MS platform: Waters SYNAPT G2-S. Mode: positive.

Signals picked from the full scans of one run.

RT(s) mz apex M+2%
511 568.6802 4.9e4 -
511 691.4491 4.7e4 -
511 490.6319 4.6e4 -
511 554.0053 4.3e4 -
511 583.3552 4.3e4 -
511 744.4884 3.7e4 -
511 713.4606 3.7e4 -
511 594.3555 2.2e4 -
511 554.6726 1.9e4 -
511 785.4820 1.9e4 -
511 646.7271 1.9e4 -
511 661.4019 1.8e4 -
511 733.4914 1.7e4 -
511 281.1829 1.3e4 -
511 581.7018 1.3e4 -
516 658.4151 3.8e5 -
516 563.3552 3.3e5 -
516 680.4278 3.0e5 -
516 775.4875 1.4e5 -
516 797.5000 1.1e5 -
516 819.5127 5.7e4 -
516 841.5251 5.5e4 -
516 669.4355 4.7e4 -
516 539.3293 4.5e4 -
516 795.0217 3.4e4 -
516 764.4995 3.3e4 -
516 711.4369 3.0e4 -
516 617.3776 3.0e4 -
516 632.0525 2.1e4 -
516 189.1481 1.9e4 -
516 681.0852 1.3e4 -
516 235.1532 1.1e4 -
516 230.1490 9.1e3 -
520 636.4022 4.7e5 -
520 541.3426 3.2e5 -
520 753.4745 1.9e5 -
520 633.9239 1.1e5 -
520 666.4050 6.9e4 -
520 625.4104 6.4e4 -
520 573.3524 5.9e4 -
520 750.9958 5.8e4 -
520 588.0279 5.0e4 -
520 720.4707 4.6e4 -
520 602.7024 3.0e4 -
520 755.4702 2.6e4 -
520 799.4971 2.3e4 -
520 843.5227 2.1e4 -
520 191.1273 2.1e4 -
520 147.1014 2.1e4 -
520 741.4570 2.0e4 -
520 697.4304 2.0e4 -
520 666.0759 1.6e4 -
520 237.1571 1.3e4 -
520 675.4493 1.3e4 -
520 337.2203 6.9e3 -
524 592.3762 4.7e5 -
524 614.3894 4.2e5 -
524 709.4487 3.2e5 -
524 731.4619 2.1e5 -
524 622.3791 9.6e4 -
524 706.9703 9.0e4 -
524 826.5216 7.8e4 -
524 728.9837 6.7e4 -
524 603.9069 6.2e4 -
524 698.4559 5.9e4 -
524 581.3842 5.4e4 -
524 848.5332 4.4e4 -
524 622.0492 3.3e4 -
524 636.7251 3.1e4 -
524 145.1223 3.0e4 -
524 620.3972 2.6e4 -
524 824.0436 2.5e4 -
524 203.1635 2.4e4 -
524 131.1067 1.7e4 -
524 821.5403 1.5e4 -
524 777.5150 1.4e4 -
524 288.1906 1.3e4 -
524 835.5583 1.3e4 -
524 310.2036 1.2e4 -
524 266.1779 1.1e4 -
524 577.3549 1.1e4 -
524 293.1948 9.1e3 -
524 175.1325 8.0e3 -
529 665.4227 4.5e5 -
529 570.3629 3.9e5 -
529 687.4357 2.8e5 -
529 782.4946 1.4e5 -
529 662.9443 1.2e5 -
529 804.5085 8.6e4 -
529 567.8854 7.9e4 -
529 673.4108 7.7e4 -
529 654.4293 7.0e4 -
529 676.9526 6.5e4 -
529 592.6998 4.5e4 -
529 780.0165 4.4e4 -
529 159.1379 3.8e4 -
529 771.5015 2.9e4 -
529 813.5115 2.3e4 -
529 791.5339 1.7e4 -
529 605.7210 1.5e4 -
529 249.1688 1.2e4 -
529 700.4308 1.2e4 -
529 215.1441 9.2e3 -
529 101.0963 8.1e3 -
529 101.0599 7.8e3 -
529 339.2251 7.5e3 -
533 643.4099 4.1e5 -
533 738.4693 2.4e5 -
533 526.3373 2.1e5 -
533 760.4820 1.7e5 -
533 839.5644 1.0e5 -
533 735.9905 8.1e4 -
533 833.5285 7.1e4 -
533 758.0030 5.8e4 -
533 727.9862 5.0e4 -
533 749.4891 3.6e4 -
533 750.5029 3.1e4 -
533 747.4592 2.6e4 -
533 641.3979 2.6e4 -
533 656.4064 2.1e4 -
533 103.0756 1.4e4 -
533 205.1427 1.3e4 -
533 217.1793 9.2e3 -
538 599.3841 3.9e5 -
538 621.3967 3.4e5 -
538 694.4433 3.3e5 -
538 716.4561 2.1e5 -
538 691.9647 1.0e5 -
538 596.9058 9.7e4 -
538 811.5150 9.6e4 -
538 619.4196 5.8e4 -
538 705.4646 4.2e4 -
538 797.4898 3.7e4 -
538 703.4322 3.2e4 -
538 809.0363 3.2e4 -
538 801.0361 2.5e4 -
538 626.7223 2.5e4 -
538 608.3729 2.4e4 -
538 675.4208 2.0e4 -
538 317.2105 1.6e4 -
538 690.4287 1.5e4 -
538 161.1170 9.7e3 -
538 115.1118 9.6e3 -
538 849.5737 9.0e3 -
538 244.1650 8.6e3 -
541 522.3527 1.6e6 -
541 672.4305 3.3e5 -
541 544.3347 1.8e5 -
541 767.4896 1.7e5 -
541 789.5030 1.2e5 -
541 669.9515 1.1e5 -
541 765.0107 6.1e4 -
541 787.0230 4.6e4 -
541 757.0060 4.0e4 -
541 779.5241 2.7e4 -
541 646.4047 2.2e4 -
541 678.4365 1.7e4 -
541 668.4266 1.2e4 -
541 173.1534 9.8e3 -
541 295.1987 9.1e3 -
547 628.4044 3.0e5 -
547 650.4171 2.7e5 -
547 723.4636 2.3e5 -
547 745.4768 1.5e5 -
547 720.9850 8.5e4 -
547 742.9981 6.3e4 -
547 658.4050 5.2e4 -
547 734.9954 4.7e4 -
547 841.0379 4.4e4 -
547 631.3925 2.6e4 -
547 710.4398 2.5e4 -
547 593.3642 2.1e4 -
547 807.5284 2.0e4 -
547 634.4107 1.2e4 -
550 701.4508 2.0e5 -
550 606.3914 1.9e5 -
550 787.4560 1.5e5 -
550 796.5099 9.1e4 -
550 774.4967 8.9e4 -
550 793.5251 8.3e4 -
550 698.9721 7.9e4 -
550 817.5139 7.8e4 -
550 818.5220 7.5e4 -
550 838.5567 4.2e4 -
550 767.5290 3.9e4 -
550 804.4986 2.6e4 -
550 688.4270 1.6e4 -
554 683.4309 3.5e6 -
554 727.4566 1.8e6 8
554 595.3789 8.7e5 -
554 699.4044 7.3e5 -
554 655.3787 5.5e5 -
554 771.4821 4.4e5 11
554 743.4303 3.9e5 -
554 641.4108 1.9e5 -
554 590.4233 1.5e5 -
554 662.4508 1.4e5 -
554 723.5038 1.2e5 -
554 749.5014 1.1e5 -
554 706.4772 6.1e4 -
554 847.5398 3.1e4 -
554 177.1119 2.5e4 -
554 764.0162 2.3e4 -
559 507.3268 1.8e6 -
559 463.3013 1.2e6 -
559 551.3529 9.4e5 -
559 611.3527 1.9e5 -
559 730.9733 7.6e4 -
559 752.4834 6.4e4 -
559 825.5270 4.9e4 -
559 133.0859 4.2e4 -
559 728.4945 2.9e4 -
559 760.4722 2.1e4 -
563 782.5645 3.8e5 -
563 708.4579 1.2e5 -
563 741.4722 1.1e5 -
563 786.5957 9.0e4 -
563 808.5780 7.2e4 23
563 803.5168 5.6e4 -
563 786.4980 5.3e4 -
563 829.5251 4.6e4 -
563 716.4459 3.9e4 -
563 738.4624 2.8e4 -
563 719.4804 2.7e4 -
563 770.5045 1.3e4 -
568 686.4437 8.4e4 -
568 781.5024 6.8e4 -
568 698.4493 4.6e4 -
568 760.4938 3.4e4 -
568 765.4867 2.6e4 -
568 841.5252 2.6e4 91
568 751.4775 2.5e4 -
568 767.9787 2.4e4 -
568 704.4449 2.0e4 -
568 739.4504 2.0e4 -
568 740.4652 1.9e4 -
568 789.9938 1.7e4 -
568 689.4348 1.6e4 -
568 799.4908 1.5e4 -
568 769.4977 1.4e4 -
568 754.4890 1.4e4 -
568 815.4957 1.2e4 -
568 756.4906 1.1e4 -
568 733.7935 9.3e3 -
572 524.3686 3.2e6 -
572 737.4769 6.3e4 -
572 642.4187 4.6e4 -
572 810.5207 4.4e4 30
572 793.4993 2.7e4 -
572 814.5185 2.4e4 -
572 792.5000 2.3e4 -
572 805.5019 2.3e4 -
572 800.5107 2.0e4 -
572 831.5286 2.0e4 -
572 783.5091 2.0e4 -
572 777.4846 1.9e4 -
572 722.4585 1.9e4 -
572 770.4835 1.9e4 -
572 833.5412 1.9e4 -
572 841.5158 1.8e4 -
572 776.4807 1.7e4 -
572 763.4872 1.6e4 -
572 819.0119 1.6e4 -
572 773.4796 1.6e4 -
572 827.5324 1.6e4 -
572 726.4655 1.4e4 -
572 773.9915 1.2e4 -
572 739.4809 1.1e4 -
572 827.5016 9.7e3 -
572 692.4526 9.3e3 -
572 845.5515 9.1e3 -
572 791.5154 8.8e3 -
572 820.5797 8.8e3 -
572 761.9778 8.3e3 -
572 832.0320 8.1e3 -
577 804.5442 9.9e4 -
577 715.4622 5.0e4 -
577 693.4494 4.7e4 -
577 788.5063 4.3e4 22
577 766.4944 3.8e4 -
577 724.4505 3.0e4 -
577 787.5009 2.9e4 -
577 839.5373 2.8e4 -
577 744.4738 2.6e4 -
577 824.5316 2.6e4 -
577 748.4720 2.5e4 -
577 742.4643 2.5e4 -
577 758.4811 2.4e4 -
577 764.4778 2.3e4 -
577 846.5358 2.3e4 -
577 806.5042 2.2e4 84
577 775.4870 2.2e4 -
577 801.5063 2.2e4 -
577 798.5178 2.1e4 -
577 834.5200 2.1e4 -
577 809.5219 2.0e4 -
577 800.4973 2.0e4 -
577 749.4702 2.0e4 -
577 812.6104 2.0e4 -
577 783.4739 2.0e4 -
577 779.4853 1.9e4 -
577 720.4507 1.9e4 -
577 845.5282 1.9e4 -
577 733.4520 1.9e4 -
577 679.4272 1.8e4 -
577 797.0003 1.7e4 -
577 723.9520 1.7e4 -
577 735.4568 1.6e4 -
577 673.4233 1.5e4 -
577 830.5110 1.5e4 -
577 705.4399 1.5e4 -
577 725.4655 1.5e4 -
577 795.5182 1.4e4 -
577 707.4558 1.4e4 -
577 838.5445 1.4e4 -
577 826.0182 1.3e4 -
577 812.4949 1.3e4 -
577 750.4615 1.3e4 -
577 844.5217 1.3e4 -
577 776.5037 1.3e4 -
577 719.4428 1.2e4 -
577 789.6134 1.2e4 -
577 729.9616 1.2e4 -
577 775.8898 1.2e4 -
577 794.4894 1.1e4 -
577 803.0109 1.0e4 -
577 769.9892 1.0e4 -
577 785.9936 9.5e3 -
577 790.6935 9.2e3 -
577 774.8970 8.9e3 -
577 802.1080 8.4e3 -
581 820.5206 3.8e4 -
581 821.5216 3.5e4 -
581 826.5171 3.0e4 -
581 795.5053 2.7e4 -
581 761.4746 2.4e4 71
581 778.4880 2.3e4 -
581 835.5262 2.2e4 103
581 780.4930 2.0e4 -
581 830.5586 2.0e4 -
581 791.4959 1.9e4 -
581 736.4733 1.9e4 -
581 731.4645 1.8e4 -
581 757.4816 1.8e4 -
581 784.5022 1.7e4 -
581 734.4655 1.6e4 -
581 829.5132 1.6e4 -
581 771.5001 1.5e4 -
581 740.9718 1.5e4 -
581 794.5192 1.4e4 -
581 823.5352 1.4e4 -
581 818.0196 1.3e4 -
581 712.4446 1.2e4 -
581 825.0255 1.2e4 -
581 713.4528 1.2e4 -
581 772.9962 1.1e4 -
581 768.4984 1.0e4 -
581 733.4689 8.9e3 -
581 836.0308 8.8e3 -
581 834.5919 8.8e3 -
581 772.1519 6.7e3 -
585 762.4854 2.1e4 -
585 828.5311 2.0e4 -
585 817.5357 1.3e4 -
585 770.0836 1.0e4 -
585 849.5565 7.9e3 -
593 780.5466 3.4e5 -
593 784.5791 1.1e5 -
593 796.5188 6.5e4 -
593 806.5603 5.4e4 -
593 184.0729 6.3e3 -
598 758.5649 7.4e5 11
598 843.0415 7.5e3 -
598 763.8883 5.6e3 -
598 822.3242 5.5e3 -
602 806.5174 1.2e4 -
602 781.0474 6.8e3 -
607 825.5191 9.3e3 -
607 802.5232 9.1e3 -
607 809.5323 7.3e3 -
607 805.5067 7.0e3 -
607 821.0317 7.0e3 -
607 825.3209 6.2e3 -
607 794.5081 5.5e3 -
607 842.5542 5.4e3 -
607 794.9167 5.2e3 -
611 837.5327 1.1e4 -
611 777.5032 9.7e3 -
611 738.4742 7.2e3 -
611 834.1290 6.4e3 -
611 804.5183 6.4e3 -
611 784.2979 6.1e3 -
611 795.9081 5.2e3 -
614 703.5707 7.5e3 -
619 828.5206 8.8e3 -
619 788.5120 8.2e3 -
619 769.6911 6.0e3 -
619 781.2946 5.9e3 -
619 837.5160 5.4e3 -
619 827.5429 5.3e3 -
